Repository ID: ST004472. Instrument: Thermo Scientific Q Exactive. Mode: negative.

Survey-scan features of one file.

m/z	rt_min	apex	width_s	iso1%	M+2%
103.040	3.06	1.5e5	13	-	-
300.067	3.06	1.3e5	17	-	-
842.585	3.06	1.2e5	8	-	-
262.041	3.06	1.1e5	14	-	-
73.029	3.06	8.8e5	57	-	-
130.087	3.06	5.4e5	37	-	-
134.047	3.06	5.0e5	52	-	-
273.066	3.06	4.6e5	9	-	-
294.032	3.06	4.4e5	11	-	-
398.104	3.06	2.1e5	10	-	-
99.009	3.06	1.9e5	12	-	-
96.045	3.06	1.7e5	31	-	-
283.050	3.06	1.1e5	11	-	-
341.013	3.06	1.1e5	9	-	-
260.044	3.07	4.0e5	14	-	-
272.034	3.07	2.7e5	17	-	-
166.018	3.07	1.4e5	9	-	-
201.802	3.07	2.8e5	5	-	-
193.815	3.07	1.3e5	7	-	-
158.846	3.07	1.1e5	5	-	-
274.050	3.07	1.1e5	20	-	-
309.043	3.08	2.7e5	9	-	-
303.146	3.08	2.6e5	12	-	-
259.039	3.08	1.5e5	18	-	-
75.008	3.08	6.1e5	41	-	-
518.101	3.08	4.2e5	8	20	-
142.973	3.08	1.4e5	9	-	-
213.051	3.08	1.1e5	18	-	-
180.078	3.09	3.7e5	15	-	-
225.071	3.09	2.1e5	15	-	-
248.034	3.09	1.3e5	13	-	-
164.836	3.09	5.1e5	5	-	-
227.067	3.09	1.6e5	17	-	-
226.083	3.09	1.6e5	18	-	-
140.976	3.10	1.4e5	10	-	-
115.003	3.10	1.1e5	29	-	-
166.983	3.10	1.1e5	18	-	-
250.981	3.11	5.0e5	13	-	-
116.071	3.11	2.7e5	37	-	-
193.979	3.11	1.1e5	9	-	-
